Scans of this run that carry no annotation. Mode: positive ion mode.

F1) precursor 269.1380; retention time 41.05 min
99.048|1.000
57.004|0.395
99.998|0.357
54.911|0.354
158.085|0.298
228.237|0.173
71.093|0.152
200.128|0.114
109.134|0.089
126.010|0.086
55.896|0.084
95.112|0.083
214.041|0.074
184.948|0.073
145.069|0.069
196.049|0.068
186.176|0.067
80.973|0.063
168.041|0.063
82.998|0.062
252.232|0.059
98.086|0.053
97.095|0.052
111.909|0.051
156.921|0.049
227.862|0.046
82.005|0.045
173.151|0.043

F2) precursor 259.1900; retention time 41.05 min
123.054|1.000
147.170|0.925
54.963|0.780
99.031|0.756
56.990|0.703
217.074|0.668
107.080|0.568
110.939|0.566
81.066|0.539
101.077|0.534
109.098|0.531
174.920|0.501
133.024|0.383
144.992|0.380
149.085|0.359
104.960|0.359
120.945|0.318
189.133|0.302
203.181|0.289
215.028|0.284
129.083|0.279
171.072|0.272
119.022|0.252
199.021|0.250
213.152|0.240
156.959|0.221
201.113|0.219
240.884|0.206

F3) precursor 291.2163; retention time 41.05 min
121.011|1.000
56.962|0.653
197.046|0.562
105.027|0.274
273.190|0.273
58.985|0.259
149.056|0.207
231.286|0.176
123.015|0.171
213.018|0.167
109.066|0.161
245.287|0.152
95.131|0.151
85.023|0.149
147.062|0.132
161.046|0.119
99.047|0.107
234.972|0.101
135.043|0.099
81.017|0.093
237.040|0.092
89.000|0.090
188.988|0.082
199.100|0.082
100.989|0.082
133.020|0.081
221.041|0.074
164.999|0.072

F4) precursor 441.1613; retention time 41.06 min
371.837|1.000
98.979|0.561
353.154|0.447
399.806|0.288
100.092|0.242
88.003|0.125
357.414|0.112
357.793|0.103
266.190|0.091
59.037|0.084
424.359|0.081
382.245|0.078
71.006|0.072
114.954|0.072
83.037|0.068
314.984|0.062
158.919|0.060
142.010|0.060
216.117|0.057
117.122|0.056
386.204|0.054
360.138|0.053
164.941|0.051
95.085|0.049
283.021|0.049
109.068|0.047
304.927|0.045
351.981|0.044

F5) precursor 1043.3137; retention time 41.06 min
553.038|1.000
511.016|0.850
384.877|0.747
525.909|0.650
468.874|0.628
426.846|0.544
426.500|0.260
356.892|0.241
584.868|0.221
442.733|0.202
441.907|0.180
699.090|0.172
399.786|0.168
602.918|0.157
482.793|0.155
698.787|0.150
400.836|0.145
552.017|0.141
469.252|0.131
500.825|0.127
633.725|0.127
383.772|0.119
399.481|0.119
510.139|0.119
895.263|0.104
371.775|0.102
635.244|0.098
484.159|0.097

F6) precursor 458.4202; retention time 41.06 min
127.127|1.000
308.258|0.728
203.147|0.496
181.139|0.475
199.160|0.230
88.090|0.155
153.051|0.135
74.062|0.112
338.246|0.107
198.819|0.106
102.134|0.093
139.072|0.080
403.089|0.073
324.110|0.066
57.032|0.065
71.092|0.063
357.320|0.061
315.208|0.057
426.206|0.055
320.985|0.052
352.263|0.052
402.661|0.052
307.706|0.050
310.029|0.047
224.832|0.047
262.146|0.046
418.260|0.043
382.110|0.041

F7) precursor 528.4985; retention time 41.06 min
184.085|1.000
104.123|0.663
102.088|0.323
511.387|0.201
103.143|0.109
86.057|0.068
346.343|0.049

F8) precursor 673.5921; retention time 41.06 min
369.391|1.000
507.946|0.490
465.876|0.488
215.165|0.419
81.018|0.399
550.014|0.398
184.132|0.385
522.979|0.320
175.222|0.293
381.193|0.291
109.051|0.265
161.179|0.263
146.969|0.252
481.042|0.238
135.043|0.234
243.091|0.233
406.729|0.227
203.185|0.219
381.702|0.216
423.881|0.211
97.128|0.210
353.651|0.195
494.936|0.192
327.197|0.181
176.965|0.177
259.289|0.168
411.220|0.166
304.957|0.166

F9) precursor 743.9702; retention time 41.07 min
538.857|1.000
620.929|0.780
511.776|0.683
496.916|0.628
454.759|0.418
427.711|0.385
469.684|0.233
525.875|0.206
384.731|0.171
510.954|0.148
183.994|0.133
579.088|0.124
426.800|0.113
356.769|0.106
413.055|0.102
578.585|0.097
484.016|0.090
455.191|0.079
428.393|0.076
468.715|0.073
185.109|0.072
399.865|0.071
701.924|0.066
539.399|0.062
537.002|0.059
469.303|0.056
453.833|0.054
537.898|0.053

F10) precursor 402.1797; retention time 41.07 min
98.966|1.000
296.067|0.765
226.042|0.712
225.018|0.516
240.049|0.435
238.951|0.410
222.143|0.392
299.989|0.340
221.094|0.303
99.942|0.271
171.133|0.259
149.007|0.199
295.095|0.193
314.101|0.151
167.031|0.146
228.112|0.133
184.942|0.118
167.985|0.114
149.910|0.110
129.078|0.109
73.085|0.101
157.024|0.082
298.798|0.073
227.003|0.070
90.979|0.066
299.198|0.061
370.285|0.049
138.894|0.049

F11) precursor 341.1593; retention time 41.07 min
99.021|1.000
73.017|0.866
91.044|0.861
324.992|0.406
54.950|0.187
81.110|0.134
57.005|0.128
71.001|0.084
85.049|0.083
95.083|0.067
149.103|0.053
108.906|0.045
75.000|0.040
123.121|0.038
121.137|0.037
131.039|0.037
299.205|0.037
83.053|0.036
269.220|0.031

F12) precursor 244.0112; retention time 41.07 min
83.016|1.000
72.982|0.255
215.996|0.133
159.927|0.110
188.018|0.061
226.137|0.052
198.019|0.051
112.070|0.046
170.036|0.042
141.072|0.039
56.971|0.037
132.032|0.034
157.915|0.031

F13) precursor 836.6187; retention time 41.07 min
184.044|1.000
654.713|0.241
778.673|0.160
185.025|0.152
261.240|0.078
86.070|0.071
95.108|0.058
80.991|0.049
539.443|0.042
538.478|0.041
540.592|0.040
124.859|0.035
146.905|0.034
577.555|0.034
564.598|0.033
741.725|0.033
563.851|0.032
263.136|0.032
777.432|0.031
563.420|0.031

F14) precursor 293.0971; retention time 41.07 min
122.954|1.000
101.049|0.943
148.994|0.206
197.157|0.177
57.006|0.121
251.060|0.115
96.987|0.088
109.066|0.086
58.970|0.085
71.008|0.079
205.111|0.071
93.028|0.065
121.102|0.056
167.063|0.056
165.071|0.053
237.033|0.052
125.069|0.052
193.123|0.051
275.255|0.051
137.036|0.047
233.263|0.047
54.936|0.046
219.173|0.045
135.024|0.044
83.001|0.044
153.135|0.042
144.945|0.041
215.169|0.040

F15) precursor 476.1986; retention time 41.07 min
142.044|1.000
372.001|0.543
226.963|0.382
239.046|0.352
149.047|0.300
240.985|0.293
412.298|0.274
88.063|0.264
202.032|0.241
284.181|0.229
222.178|0.228
297.113|0.223
371.108|0.200
334.925|0.198
239.902|0.192
298.102|0.185
301.921|0.184
356.148|0.181
242.129|0.170
301.283|0.164
221.120|0.156
150.022|0.136
300.031|0.132
167.090|0.131
299.086|0.131
93.022|0.130
223.967|0.129
285.250|0.128

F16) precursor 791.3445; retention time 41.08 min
183.997|1.000
315.349|0.228
314.268|0.196
775.535|0.092
86.050|0.066
651.628|0.060
547.671|0.055
268.812|0.049
521.438|0.045
493.794|0.042
521.740|0.041
526.344|0.041
733.327|0.033
668.670|0.032
495.367|0.031
315.009|0.031

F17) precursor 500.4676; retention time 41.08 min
74.025|1.000
203.125|0.130
359.126|0.036
185.036|0.035
283.092|0.035
219.042|0.032

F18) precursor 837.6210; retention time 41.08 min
184.057|1.000
655.609|0.126
779.636|0.064
186.021|0.054
185.079|0.049

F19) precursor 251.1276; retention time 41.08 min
59.008|1.000
148.951|0.237
99.015|0.237
233.076|0.127
56.986|0.097
120.091|0.078
94.988|0.075
191.120|0.049
40.969|0.039
153.201|0.034
163.104|0.034
135.033|0.033
117.075|0.033

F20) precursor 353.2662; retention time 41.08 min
99.074|1.000
335.117|0.973
95.075|0.740
68.935|0.656
83.100|0.629
71.068|0.521
56.966|0.483
123.078|0.442
85.056|0.429
149.152|0.381
336.144|0.294
277.103|0.278
111.068|0.268
282.910|0.263
311.273|0.253
293.185|0.244
107.012|0.242
100.010|0.232
151.193|0.209
108.987|0.199
230.171|0.191
80.985|0.190
200.927|0.189
163.061|0.181
223.046|0.175
241.170|0.173
73.094|0.172
318.317|0.168

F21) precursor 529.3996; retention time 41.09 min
184.016|1.000
104.069|0.707
511.394|0.173
103.092|0.053
346.234|0.039

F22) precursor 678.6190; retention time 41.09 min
381.365|1.000
428.730|0.551
527.951|0.430
512.932|0.428
554.903|0.407
443.864|0.354
470.836|0.304
386.957|0.276
147.061|0.244
485.855|0.235
95.110|0.186
175.155|0.182
358.672|0.164
161.086|0.161
555.268|0.138
184.155|0.133
149.050|0.128
135.057|0.121
203.114|0.116
297.171|0.110
159.079|0.103
109.125|0.090
229.118|0.088
173.145|0.086
426.876|0.080
257.300|0.079
145.048|0.076
385.724|0.075

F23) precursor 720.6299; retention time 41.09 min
184.105|1.000
74.076|0.667
351.237|0.085
184.904|0.055
369.405|0.051
515.779|0.047
497.823|0.043
447.027|0.033
645.285|0.031

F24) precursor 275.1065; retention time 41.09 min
105.030|1.000
197.110|0.483
123.080|0.266
257.073|0.172
149.038|0.164
56.956|0.138
186.927|0.121
95.066|0.113
173.129|0.106
121.064|0.103
175.113|0.100
201.059|0.098
161.079|0.093
135.013|0.089
229.017|0.086
203.177|0.081
70.960|0.080
107.144|0.076
119.044|0.075
165.097|0.072
81.055|0.068
145.040|0.068
177.038|0.063
147.166|0.062
215.185|0.059
93.124|0.059
162.916|0.058
205.037|0.058

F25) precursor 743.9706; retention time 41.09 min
286.300|1.000
540.898|0.733
184.131|0.551
622.976|0.490
456.779|0.370
513.826|0.261
429.743|0.235
414.726|0.234
498.996|0.232
471.747|0.158
514.145|0.149
527.766|0.121
622.269|0.091
580.653|0.090
386.973|0.086
429.152|0.080
299.116|0.077
581.169|0.077
563.806|0.075
481.480|0.073
621.180|0.072
428.764|0.064
538.728|0.063
604.747|0.063
485.725|0.062
539.739|0.061
621.867|0.061
639.680|0.060

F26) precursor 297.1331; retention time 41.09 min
226.984|1.000
225.065|0.344
57.040|0.317
73.084|0.215
68.995|0.203
283.073|0.178
229.017|0.172
226.056|0.155
71.009|0.155
281.028|0.150
85.014|0.125
83.007|0.124
95.133|0.099
92.978|0.093
181.117|0.086
279.047|0.085
109.077|0.083
135.169|0.082
133.083|0.073
107.101|0.068
121.080|0.066
123.167|0.064
74.040|0.060
75.070|0.056
145.051|0.049
58.979|0.046
209.163|0.041
138.923|0.041

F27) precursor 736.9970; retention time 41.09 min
718.818|1.000
658.902|0.503
619.882|0.322
426.870|0.279
510.899|0.222
468.855|0.201
553.066|0.173
368.432|0.156
350.347|0.109
384.839|0.104
442.939|0.101
441.841|0.100
567.733|0.089
356.797|0.080
340.373|0.079
386.150|0.074
514.751|0.073
537.917|0.070
617.138|0.068
471.194|0.067
700.830|0.066
524.949|0.062
396.663|0.059
585.185|0.055
512.754|0.052
398.939|0.048
640.893|0.048
295.203|0.047

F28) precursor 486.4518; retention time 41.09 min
60.032|1.000
88.064|0.148
201.903|0.118
100.985|0.088
402.388|0.067
402.862|0.066
358.965|0.062
405.174|0.061
356.754|0.058
135.120|0.052
100.077|0.050
358.009|0.049
357.667|0.041
219.118|0.039
341.084|0.038
285.082|0.034
133.063|0.034
389.067|0.034
400.035|0.032
374.813|0.031
268.872|0.031
385.204|0.030
342.362|0.030

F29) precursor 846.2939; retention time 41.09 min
573.585|1.000
575.560|0.813
549.526|0.795
601.588|0.268
547.476|0.254
239.013|0.184
95.043|0.175
81.067|0.159
551.734|0.151
551.401|0.142
313.257|0.140
311.267|0.136
577.511|0.117
121.064|0.111
135.104|0.110
263.145|0.104
97.095|0.101
85.062|0.101
109.088|0.099
149.138|0.094
123.160|0.093
83.040|0.086
221.076|0.080
237.202|0.078
286.309|0.069
137.173|0.068
337.317|0.068
225.037|0.064

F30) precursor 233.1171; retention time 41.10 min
177.075|1.000
57.037|0.907
191.086|0.793
121.071|0.645
107.108|0.645
105.130|0.638
135.071|0.511
81.117|0.426
144.961|0.399
215.104|0.382
187.129|0.373
95.121|0.333
173.068|0.327
123.097|0.321
109.127|0.307
68.962|0.291
92.951|0.270
119.065|0.263
131.054|0.263
59.016|0.252
149.001|0.251
162.989|0.246
175.212|0.246
177.933|0.221
158.984|0.214
73.952|0.202
55.013|0.199
197.001|0.199

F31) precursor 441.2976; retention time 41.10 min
99.089|1.000
352.094|0.320
381.323|0.106
158.909|0.095
265.197|0.080
181.072|0.070
95.004|0.060
102.131|0.057
56.965|0.050
69.099|0.045
315.225|0.038
85.088|0.038
109.036|0.036
341.259|0.034
153.124|0.033
199.099|0.031
217.201|0.031
123.100|0.030

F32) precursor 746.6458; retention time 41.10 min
184.041|1.000
286.341|0.107
74.095|0.101
605.622|0.051
100.065|0.040
622.517|0.031
125.003|0.030

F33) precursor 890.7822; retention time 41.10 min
73.973|1.000
746.461|0.381
535.194|0.203
88.045|0.200
805.475|0.190
805.848|0.174
515.345|0.140
577.526|0.138
558.243|0.136
622.663|0.129
697.034|0.129
713.485|0.124
552.723|0.117
604.605|0.101
603.589|0.095
633.544|0.095
417.369|0.093
135.134|0.088
393.442|0.087
499.232|0.087
265.265|0.087
225.280|0.087
427.169|0.086
86.116|0.085
611.477|0.085
100.024|0.083
832.683|0.080
801.431|0.080

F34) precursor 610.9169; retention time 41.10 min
356.056|1.000
355.088|0.902
510.863|0.254
285.013|0.245
468.925|0.189
220.995|0.184
299.229|0.172
514.749|0.163
286.140|0.155
73.051|0.148
91.001|0.130
300.002|0.119
355.716|0.115
148.957|0.107
240.031|0.106
441.530|0.106
575.492|0.100
426.825|0.097
546.891|0.097
419.898|0.096
298.854|0.086
356.894|0.085
543.189|0.083
402.738|0.081
150.131|0.077
239.057|0.073
462.702|0.073
472.837|0.067

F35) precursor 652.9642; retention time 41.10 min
556.034|1.000
513.981|0.433
471.820|0.430
587.935|0.318
531.867|0.265
528.904|0.225
429.991|0.156
486.881|0.154
359.696|0.145
387.779|0.141
505.265|0.131
504.727|0.124
638.049|0.117
386.930|0.102
529.291|0.100
467.728|0.087
455.921|0.085
513.508|0.082
485.042|0.077
424.960|0.076
466.779|0.075
518.061|0.070
502.248|0.068
575.196|0.066
439.724|0.061
445.941|0.058
375.057|0.056
532.250|0.056

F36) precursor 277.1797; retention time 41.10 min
236.144|1.000
57.041|0.767
222.161|0.579
57.971|0.413
109.021|0.296
175.956|0.273
221.145|0.262
184.112|0.220
147.026|0.195
166.003|0.193
100.990|0.191
107.993|0.189
202.851|0.186
160.962|0.170
261.137|0.161
232.050|0.161
96.070|0.156
194.052|0.142
235.067|0.141
180.181|0.136
123.097|0.136
218.132|0.133
145.062|0.132
178.011|0.132
149.837|0.129
165.066|0.129
172.048|0.127
137.173|0.127

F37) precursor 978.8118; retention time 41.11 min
724.179|1.000
723.609|0.900
730.941|0.752
721.790|0.705
633.609|0.474
307.821|0.470
649.290|0.456
502.569|0.424
629.789|0.420
578.618|0.413
137.133|0.396
580.064|0.388
612.697|0.386
484.079|0.383
215.003|0.358
91.098|0.352
552.775|0.347
160.096|0.345
245.235|0.339
293.188|0.322
788.631|0.322
821.240|0.317
540.494|0.314
960.931|0.308
464.144|0.299
943.939|0.296
593.217|0.291
306.137|0.279

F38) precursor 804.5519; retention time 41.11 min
621.522|1.000
745.567|0.410
184.027|0.335
147.039|0.211
551.348|0.191
599.567|0.170
621.194|0.142
621.935|0.127
495.237|0.108
607.344|0.078
489.260|0.041
313.128|0.037
663.586|0.030

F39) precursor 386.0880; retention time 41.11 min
357.705|1.000
226.042|0.504
225.026|0.362
240.085|0.266
244.988|0.247
222.048|0.196
221.095|0.146
99.032|0.134
238.970|0.125
218.931|0.114
296.015|0.107
300.013|0.101
262.928|0.087
149.076|0.086
74.067|0.085
72.892|0.081
228.039|0.077
167.937|0.077
91.043|0.075
227.029|0.075
167.096|0.065
299.066|0.058
217.003|0.057
299.700|0.055
150.047|0.044
99.960|0.044
163.002|0.042

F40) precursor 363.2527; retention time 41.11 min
88.048|1.000
148.962|0.917
56.920|0.405
150.006|0.240
252.014|0.135
98.974|0.082
89.026|0.072
346.843|0.071
95.063|0.071
102.111|0.066
151.044|0.065
171.068|0.059
123.087|0.054
156.953|0.051
287.343|0.050
248.932|0.046
142.030|0.043
153.040|0.043
307.322|0.041
304.360|0.041
307.919|0.040
329.124|0.039
188.850|0.039
308.299|0.036
97.012|0.036
298.938|0.034
72.898|0.033
226.084|0.033

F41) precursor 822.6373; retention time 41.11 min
184.050|1.000
577.608|0.239
549.446|0.212
523.442|0.193
548.570|0.162
525.496|0.141
547.596|0.098
551.444|0.094
524.406|0.089
95.080|0.056
550.266|0.052
579.609|0.051
83.087|0.050
522.411|0.049
639.881|0.047
81.048|0.045
185.136|0.043
522.791|0.038
575.484|0.037
550.677|0.036
604.481|0.035
111.062|0.032

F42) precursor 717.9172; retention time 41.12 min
184.049|1.000
514.026|0.498
471.703|0.475
581.889|0.341
566.969|0.318
470.699|0.305
608.962|0.287
401.832|0.286
496.771|0.275
522.859|0.263
402.859|0.254
524.715|0.252
483.864|0.249
525.111|0.231
387.798|0.221
384.761|0.218
428.681|0.207
429.662|0.200
400.700|0.188
539.954|0.187
426.822|0.185
512.954|0.181
552.945|0.172
518.158|0.162
425.895|0.157
356.718|0.155
386.907|0.151
357.655|0.145

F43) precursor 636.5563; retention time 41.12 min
337.262|1.000
339.239|0.699
601.488|0.677
442.851|0.563
512.736|0.445
264.234|0.429
538.950|0.417
428.999|0.393
511.821|0.387
470.930|0.370
485.714|0.357
184.058|0.355
400.714|0.335
454.885|0.330
554.909|0.322
412.841|0.302
401.174|0.300
386.827|0.290
484.982|0.280
499.494|0.278
527.851|0.250
496.772|0.246
441.808|0.209
620.949|0.208
95.035|0.204
357.112|0.196
399.799|0.186
426.796|0.179

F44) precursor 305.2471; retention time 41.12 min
111.025|1.000
69.037|0.458
112.974|0.159
215.190|0.113
99.034|0.100
54.991|0.093
159.953|0.057
142.014|0.053
199.200|0.047
81.063|0.047
72.880|0.046
143.058|0.045
145.104|0.044
158.975|0.039
70.936|0.037
121.154|0.036
187.959|0.036
215.977|0.035
191.950|0.032
83.106|0.031
85.077|0.030

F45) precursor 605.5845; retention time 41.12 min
571.568|1.000
347.278|0.837
346.308|0.445
299.256|0.427
300.254|0.399
83.089|0.233
135.139|0.150
454.754|0.149
74.067|0.146
523.053|0.129
299.949|0.127
284.204|0.122
510.940|0.109
265.143|0.107
564.991|0.106
189.957|0.106
163.111|0.102
110.947|0.102
109.041|0.098
472.769|0.092
266.235|0.086
300.673|0.086
101.139|0.085
576.769|0.084
267.069|0.082
121.075|0.081
588.672|0.081
81.082|0.080

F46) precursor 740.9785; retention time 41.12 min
184.003|1.000
617.797|0.212
186.181|0.198
493.575|0.176
508.918|0.164
536.129|0.160
535.714|0.152
467.445|0.148
557.666|0.147
423.675|0.146
696.403|0.117
522.820|0.115
396.748|0.107
576.032|0.105
465.857|0.099
524.420|0.097
451.762|0.094
450.817|0.091
299.017|0.091
618.208|0.088
616.849|0.087
73.039|0.086
424.736|0.080
520.546|0.076
618.613|0.074
495.562|0.072
492.539|0.071
182.941|0.067

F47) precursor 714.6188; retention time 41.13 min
369.328|1.000
383.707|0.575
509.835|0.520
425.815|0.381
513.811|0.361
467.851|0.350
605.015|0.262
577.962|0.247
355.731|0.194
160.935|0.169
542.060|0.157
590.983|0.147
563.871|0.140
482.984|0.139
563.112|0.118
440.923|0.116
243.237|0.106
147.034|0.100
541.673|0.094
466.786|0.088
536.638|0.084
494.906|0.084
551.450|0.081
398.727|0.080
479.020|0.078
471.895|0.070
371.955|0.066
514.860|0.066

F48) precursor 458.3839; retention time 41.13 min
127.052|1.000
308.321|0.801
203.035|0.570
181.090|0.567
152.991|0.370
199.037|0.300
133.103|0.126
378.975|0.108
405.344|0.105
185.163|0.097
88.013|0.094
111.081|0.079
56.916|0.078
85.087|0.072
356.415|0.068
243.083|0.067
357.914|0.066
383.016|0.063
384.681|0.062
352.295|0.060
89.087|0.059
194.020|0.055
322.162|0.054
351.173|0.054
440.180|0.052
315.012|0.047
402.860|0.043
387.338|0.043

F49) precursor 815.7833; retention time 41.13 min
184.063|1.000
556.608|0.242
523.506|0.105
185.022|0.065

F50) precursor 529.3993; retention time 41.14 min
184.062|1.000
104.093|0.839
369.249|0.400
185.041|0.314
512.381|0.313
105.087|0.232
86.120|0.095
80.962|0.066
470.735|0.063
488.312|0.063
70.955|0.061
474.290|0.061
283.213|0.057
361.707|0.051
422.099|0.051
433.152|0.049
99.064|0.047
355.132|0.046
411.958|0.045
123.061|0.043
339.144|0.040
60.039|0.039
513.519|0.039
503.881|0.038
393.700|0.038
242.020|0.034
142.177|0.033
449.201|0.033

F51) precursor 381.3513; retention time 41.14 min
354.904|1.000
95.107|0.363
80.991|0.347
109.019|0.310
162.105|0.230
190.077|0.216
100.996|0.212
161.147|0.194
69.059|0.190
135.099|0.186
115.022|0.174
121.105|0.156
58.985|0.155
175.052|0.142
147.155|0.141
188.173|0.138
213.995|0.131
258.096|0.130
329.058|0.126
111.101|0.123
356.744|0.121
133.943|0.113
123.151|0.108
201.202|0.101
365.308|0.101
191.195|0.100
66.963|0.099
173.176|0.092

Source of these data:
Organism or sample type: Homo sapiens
Acquired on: Orbitrap Eclipse
Material: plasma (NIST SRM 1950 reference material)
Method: MS/MS in quadrupole linear ion trap
Study: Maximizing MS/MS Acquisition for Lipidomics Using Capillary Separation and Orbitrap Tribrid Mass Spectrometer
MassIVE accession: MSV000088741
